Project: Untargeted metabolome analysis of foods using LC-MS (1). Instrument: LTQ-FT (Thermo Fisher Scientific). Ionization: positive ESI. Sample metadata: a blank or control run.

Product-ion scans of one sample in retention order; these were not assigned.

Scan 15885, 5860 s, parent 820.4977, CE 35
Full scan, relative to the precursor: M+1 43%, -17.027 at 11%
<masses>803.2632 804.2853 699.2343 700.2854 595.3664 329.2125 477.2755 759.4718 611.2669 655.2731</masses>
<heights>1000 968 653 409 106 102 66 45 41 39</heights>

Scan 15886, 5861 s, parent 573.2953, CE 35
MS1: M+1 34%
<masses>489.2255 555.3898 522.7953 405.4779 383.1903 226.1171 492.4885 444.8704 467.9448 503.4966</masses>
<heights>1000 374 126 117 99 84 77 67 63 59</heights>

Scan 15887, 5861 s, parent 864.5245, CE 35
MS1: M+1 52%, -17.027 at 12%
<masses>847.4053 743.3235 846.5922 477.3594 803.2485 639.2133 329.2160 740.9160 355.1929 373.3575</masses>
<heights>1000 475 107 83 78 76 51 37 33 30</heights>

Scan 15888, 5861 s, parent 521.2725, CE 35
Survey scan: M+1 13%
<masses>490.1185 384.0035 294.2038</masses>
<heights>1000 35 33</heights>

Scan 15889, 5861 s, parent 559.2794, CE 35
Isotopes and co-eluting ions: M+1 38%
<masses>489.0690 540.6900 542.7000 467.4498 511.0867 425.0875 363.9564 512.9273 541.3679 441.3058</masses>
<heights>1000 198 139 119 113 103 80 60 47 40</heights>

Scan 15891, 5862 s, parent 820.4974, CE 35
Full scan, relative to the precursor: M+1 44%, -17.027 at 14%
<masses>804.3046 700.3459 803.2601 699.3305 595.6970 329.2198 477.2146 330.2655 656.4477 373.1907</masses>
<heights>1000 551 533 325 130 77 75 73 58 41</heights>

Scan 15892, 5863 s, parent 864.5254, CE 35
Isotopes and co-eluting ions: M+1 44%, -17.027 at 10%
<masses>847.2852 743.3407 639.2977 477.1105 611.0938 521.0433 655.1516 433.1060 327.2749 329.3406</masses>
<heights>1000 799 204 110 73 63 59 53 51 51</heights>

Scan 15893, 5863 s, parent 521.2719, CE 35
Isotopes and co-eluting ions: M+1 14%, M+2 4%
<masses>490.0709 370.1954 293.2111 475.3862 369.4482</masses>
<heights>1000 89 86 31 31</heights>

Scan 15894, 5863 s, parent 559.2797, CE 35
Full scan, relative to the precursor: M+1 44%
<masses>489.1865 541.7825 480.0159 223.2542 326.7245 513.6030 541.0235 385.2905 285.9335 244.2274</masses>
<heights>1000 147 98 96 92 85 81 49 48 46</heights>

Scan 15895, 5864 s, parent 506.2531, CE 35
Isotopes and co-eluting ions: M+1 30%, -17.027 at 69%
<masses>490.0997 488.6766 491.0286 271.9163 222.0112 403.3994 268.3293</masses>
<heights>1000 157 93 51 49 37 31</heights>

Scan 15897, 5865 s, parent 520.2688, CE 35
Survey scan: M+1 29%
<masses>490.0918 370.2163 503.5638 293.0334</masses>
<heights>1000 99 49 34</heights>

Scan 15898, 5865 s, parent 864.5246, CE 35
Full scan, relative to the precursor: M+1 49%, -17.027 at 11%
<masses>847.3448 743.1789 737.4847 477.0086 689.4747 639.0145 764.8734 479.3853 353.2748 433.1193</masses>
<heights>1000 739 336 196 196 163 160 148 118 88</heights>

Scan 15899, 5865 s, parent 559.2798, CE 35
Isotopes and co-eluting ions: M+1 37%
<masses>489.2576 293.0315 201.1749 470.4735 141.8208 423.0243 344.9967 368.8331</masses>
<heights>1000 93 80 70 64 63 32 32</heights>

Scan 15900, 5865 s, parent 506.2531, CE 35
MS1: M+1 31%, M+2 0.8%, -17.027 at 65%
<masses>490.0158 224.0754 489.0185 479.3952 448.4490 315.3424 461.2529 282.9552 225.1991 471.1613</masses>
<heights>1000 130 89 48 40 37 37 36 32 31</heights>

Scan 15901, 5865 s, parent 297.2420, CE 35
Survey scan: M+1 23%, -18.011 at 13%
<masses>279.2365 239.2115 197.0344 139.0076 237.1871 255.2879</masses>
<heights>1000 216 175 99 45 36</heights>

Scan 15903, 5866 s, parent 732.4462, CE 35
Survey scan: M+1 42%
<masses>715.2281 611.1934 506.9976 477.4515</masses>
<heights>1000 706 48 39</heights>

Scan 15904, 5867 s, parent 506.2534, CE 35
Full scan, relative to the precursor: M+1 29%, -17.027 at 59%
<masses>490.2414 489.5634 339.3699 437.4840 461.2415 438.9406</masses>
<heights>1000 698 92 63 48 41</heights>

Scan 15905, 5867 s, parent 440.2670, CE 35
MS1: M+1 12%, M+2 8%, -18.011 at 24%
<masses>422.3199 351.1836 398.7980 241.2003 359.6631 277.0655 329.9956 339.1684 404.9005 211.0340</masses>
<heights>1000 243 239 238 229 195 164 151 112 101</heights>

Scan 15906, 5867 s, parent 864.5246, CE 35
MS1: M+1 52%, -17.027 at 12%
<masses>847.4262 848.1321 744.1309 329.2948 309.1794 296.3180 637.0569 743.1279 653.9827 725.8652</masses>
<heights>1000 438 312 125 119 107 103 99 97 91</heights>

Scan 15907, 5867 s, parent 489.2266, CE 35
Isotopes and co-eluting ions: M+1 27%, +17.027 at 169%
<masses>384.2298 293.1217 472.1090 369.1350 383.1997 370.1369 229.1324 294.1406 185.1313 230.2444</masses>
<heights>1000 995 444 444 367 328 327 276 193 191</heights>

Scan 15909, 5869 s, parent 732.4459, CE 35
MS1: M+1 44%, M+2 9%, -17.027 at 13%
<masses>715.2737 611.2397 507.1609</masses>
<heights>1000 521 113</heights>

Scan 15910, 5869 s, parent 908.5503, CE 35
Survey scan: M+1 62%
<masses>891.4124 787.2227 329.2773 803.1465 353.3512 683.1584 890.3368 477.3591 804.3823 311.2034</masses>
<heights>1000 251 129 101 71 41 40 37 34 34</heights>

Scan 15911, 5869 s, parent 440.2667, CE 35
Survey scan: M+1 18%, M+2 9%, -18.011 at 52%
<masses>421.8636 353.3678 390.9801 405.1660 340.0706 359.4013 425.4596 423.4401 126.9417 161.1729</masses>
<heights>1000 537 338 337 229 222 210 201 136 131</heights>

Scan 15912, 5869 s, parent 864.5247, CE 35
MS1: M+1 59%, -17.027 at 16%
<masses>847.2599 848.0707 743.2474 744.1097 848.7363 329.1282 478.3387 521.0351 477.3535 744.7319</masses>
<heights>1000 979 504 403 151 145 129 125 116 93</heights>

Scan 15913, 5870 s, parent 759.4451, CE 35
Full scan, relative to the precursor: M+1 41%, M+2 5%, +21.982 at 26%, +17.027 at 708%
<masses>655.3113 503.1741 615.4739 281.2477 329.3580 419.1340 741.6111 327.1714 415.4931 477.3162</masses>
<heights>1000 167 130 125 109 89 86 86 76 74</heights>

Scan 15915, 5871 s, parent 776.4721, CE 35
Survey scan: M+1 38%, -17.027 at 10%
<masses>759.2484 655.3332 551.3079 759.8619 654.5247 521.0750 477.2558 548.9618 564.9420 295.2080</masses>
<heights>1000 797 71 47 36 34 34 33 32 30</heights>

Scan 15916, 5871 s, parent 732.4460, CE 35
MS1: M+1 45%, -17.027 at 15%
<masses>715.3062 611.2535 507.1446 329.3399</masses>
<heights>1000 678 94 44</heights>

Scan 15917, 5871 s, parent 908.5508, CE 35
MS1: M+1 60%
<masses>891.2716 787.2055 329.2452 683.4163 699.5479 521.4648 375.2112 593.2580 373.3025 638.9512</masses>
<heights>1000 370 64 63 63 61 57 45 44 42</heights>

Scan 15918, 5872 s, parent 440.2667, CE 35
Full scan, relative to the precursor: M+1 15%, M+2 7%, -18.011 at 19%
<masses>422.0188 161.0473 405.2738 162.9156 353.2827 409.4082 399.1057 402.8246 169.1976 339.2802</masses>
<heights>1000 183 177 162 131 122 112 106 97 96</heights>

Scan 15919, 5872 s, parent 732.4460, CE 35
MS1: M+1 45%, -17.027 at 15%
<masses>715.2498 716.3123 611.1815 612.2545 507.4129 329.1517 415.3151 493.6758 508.3085</masses>
<heights>1000 969 789 523 132 65 36 36 36</heights>

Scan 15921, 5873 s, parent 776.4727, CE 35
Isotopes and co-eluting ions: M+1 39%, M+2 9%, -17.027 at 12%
<masses>759.2023 655.2446 551.2725 477.3160 329.2634</masses>
<heights>1000 799 90 46 37</heights>

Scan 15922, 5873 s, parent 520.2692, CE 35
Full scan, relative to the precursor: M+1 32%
<masses>489.1736 369.1970 383.1689</masses>
<heights>1000 84 65</heights>

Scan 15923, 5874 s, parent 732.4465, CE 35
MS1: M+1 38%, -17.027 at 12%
<masses>716.2241 715.2102 611.1523 612.2064 507.1251 523.2839 508.0736 522.0326</masses>
<heights>1000 856 618 491 44 38 35 33</heights>

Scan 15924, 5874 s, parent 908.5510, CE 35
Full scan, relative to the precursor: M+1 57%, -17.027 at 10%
<masses>891.4935 787.2473 890.8312 477.3120 847.4008 653.1044 896.7734 759.5594 655.6990 683.1658</masses>
<heights>1000 920 383 166 135 121 100 82 81 73</heights>

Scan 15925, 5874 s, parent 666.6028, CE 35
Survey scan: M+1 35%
<masses>606.2794 541.4776 650.1110 648.1675 480.4301 412.3624 629.6367 572.5955 622.5224 635.4575</masses>
<heights>1000 688 626 605 565 521 406 373 345 341</heights>

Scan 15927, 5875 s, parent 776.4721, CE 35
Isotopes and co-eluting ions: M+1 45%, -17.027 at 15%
<masses>759.3375 655.2560 551.1623</masses>
<heights>1000 829 119</heights>

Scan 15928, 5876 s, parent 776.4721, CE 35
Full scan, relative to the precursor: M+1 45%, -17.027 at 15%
<masses>760.2940 656.4560 655.8381 759.3708 716.1783 551.1812 477.5745</masses>
<heights>1000 344 308 104 53 43 37</heights>

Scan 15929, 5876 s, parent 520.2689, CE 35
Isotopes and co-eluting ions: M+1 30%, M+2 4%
<masses>489.2665 369.0297 488.5961</masses>
<heights>1000 83 70</heights>

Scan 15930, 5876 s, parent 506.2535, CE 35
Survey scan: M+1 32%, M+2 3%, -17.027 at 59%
<masses>488.9865 443.6714 352.1515</masses>
<heights>1000 60 35</heights>

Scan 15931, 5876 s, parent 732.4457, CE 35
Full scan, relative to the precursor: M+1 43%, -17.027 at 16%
<masses>716.2532 715.1885 612.3262 611.2328 507.2581 508.0710 697.3684 610.0762 329.2117</masses>
<heights>1000 613 612 527 50 37 35 31 30</heights>

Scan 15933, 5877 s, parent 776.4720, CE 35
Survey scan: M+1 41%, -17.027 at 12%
<masses>760.3710 656.3389 655.5137 759.6164 552.2628 716.4279 551.2655 329.3485</masses>
<heights>1000 568 295 258 72 51 38 38</heights>

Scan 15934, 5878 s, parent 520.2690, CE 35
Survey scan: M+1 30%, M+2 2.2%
<masses>489.1285 369.0252 383.0084 209.0221 502.7581</masses>
<heights>1000 117 89 49 33</heights>

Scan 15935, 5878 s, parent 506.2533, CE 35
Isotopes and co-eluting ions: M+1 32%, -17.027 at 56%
<masses>489.1421 488.1712 457.3712 357.2080 470.4777 415.9223 418.4925 372.4244 286.9489 155.0153</masses>
<heights>1000 332 157 125 71 68 63 53 51 46</heights>

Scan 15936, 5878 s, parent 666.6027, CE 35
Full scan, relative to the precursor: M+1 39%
<masses>476.4554 648.4591 442.2486 351.0575 457.3165 481.4349 550.6486</masses>
<heights>1000 831 788 774 759 365 289</heights>

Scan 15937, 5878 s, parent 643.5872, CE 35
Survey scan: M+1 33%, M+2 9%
<masses>508.3118 549.3295 611.9615 538.4471 543.4196 625.0493 608.1604 607.2601 436.0728 350.7830</masses>
<heights>1000 966 936 729 699 699 521 508 404 330</heights>

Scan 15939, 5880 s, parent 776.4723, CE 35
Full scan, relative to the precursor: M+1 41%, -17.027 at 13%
<masses>760.3282 656.2686 759.5049 655.2608 552.0934</masses>
<heights>1000 537 187 151 64</heights>

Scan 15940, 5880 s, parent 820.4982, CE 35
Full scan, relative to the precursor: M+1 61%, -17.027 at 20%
<masses>803.2895 699.2982 329.2750 595.3192 567.4100 373.2120 415.4152 477.2009</masses>
<heights>1000 633 58 52 44 33 32 31</heights>

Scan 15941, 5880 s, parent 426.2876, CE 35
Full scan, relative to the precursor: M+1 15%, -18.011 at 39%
<masses>408.1945 407.3195 409.2172 339.1436 356.9151 332.2154 395.2390 384.3361 363.1193 205.1074</masses>
<heights>1000 420 339 330 187 180 177 169 131 129</heights>

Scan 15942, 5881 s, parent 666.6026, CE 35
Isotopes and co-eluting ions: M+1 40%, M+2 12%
<masses>467.4243 206.1773 356.8787 541.1272 303.2266 411.3544 599.3109 478.9419 648.9597 386.3762</masses>
<heights>1000 859 720 701 544 543 388 357 355 315</heights>

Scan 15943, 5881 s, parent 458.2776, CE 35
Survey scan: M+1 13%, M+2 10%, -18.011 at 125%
<masses>440.4843 371.1382 439.7727 441.4200 455.2382 185.1086 410.9001 432.8018 423.0677 427.4231</masses>
<heights>1000 772 728 567 512 347 340 278 214 211</heights>

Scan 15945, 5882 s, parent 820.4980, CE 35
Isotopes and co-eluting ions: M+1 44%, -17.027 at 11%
<masses>803.3398 699.2509 611.3796 595.2130 329.1543 715.3858 477.3392</masses>
<heights>1000 647 99 79 42 35 31</heights>

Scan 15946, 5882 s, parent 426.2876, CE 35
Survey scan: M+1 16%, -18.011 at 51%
<masses>408.1883 245.2354 395.9248 268.0905 339.3843 381.2791 231.1011 227.2290 390.1959 337.8320</masses>
<heights>1000 166 138 109 102 86 85 82 81 77</heights>

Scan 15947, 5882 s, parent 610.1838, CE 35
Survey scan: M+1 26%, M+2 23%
<masses>355.0828 266.9806 281.2386 370.7589 591.6100 221.1594 592.4908 415.3021 298.8109 579.2255</masses>
<heights>1000 313 144 68 68 60 54 52 49 44</heights>

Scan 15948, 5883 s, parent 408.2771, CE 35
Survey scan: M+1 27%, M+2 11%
<masses>390.3918 391.2371 377.3094 367.1100 372.7632 359.4343 381.1741 371.7938 220.7986 341.2394</masses>
<heights>1000 546 377 320 214 211 182 173 166 155</heights>

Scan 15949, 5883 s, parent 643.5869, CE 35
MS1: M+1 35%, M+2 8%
<masses>286.7483 625.2785 507.2766 390.2617 520.5085 339.1087 493.4455 394.7482 279.1285 513.6824</masses>
<heights>1000 894 727 492 463 391 309 268 252 237</heights>

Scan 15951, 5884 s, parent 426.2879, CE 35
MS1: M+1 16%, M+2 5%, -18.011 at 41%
<masses>408.1566 409.1180 263.3306 377.0603 237.2052 200.0427 171.0421 155.0761 385.0233 219.0001</masses>
<heights>1000 394 340 254 246 185 142 105 98 81</heights>

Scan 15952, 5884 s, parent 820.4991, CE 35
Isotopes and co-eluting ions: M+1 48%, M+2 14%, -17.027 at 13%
<masses>803.2459 699.3035 329.2704 477.4630 567.4399 353.3201 655.2060</masses>
<heights>1000 547 58 43 37 37 37</heights>

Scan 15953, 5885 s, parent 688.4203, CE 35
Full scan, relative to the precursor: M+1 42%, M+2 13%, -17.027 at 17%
<masses>671.1453 567.1791 463.2095</masses>
<heights>1000 822 107</heights>

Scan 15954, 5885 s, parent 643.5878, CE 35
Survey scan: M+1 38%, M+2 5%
<masses>640.6985 579.0104 555.2421 451.2410 593.5592 626.0917 557.7087 611.5468 279.0312 571.1176</masses>
<heights>1000 692 565 440 364 279 179 179 158 141</heights>

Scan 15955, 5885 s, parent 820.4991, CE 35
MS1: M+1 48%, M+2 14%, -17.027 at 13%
<masses>804.2454 803.2525 700.3312 596.0270 698.7342 672.6926 353.9559 327.3742 656.1653 398.0686</masses>
<heights>1000 418 398 167 150 116 84 77 76 64</heights>
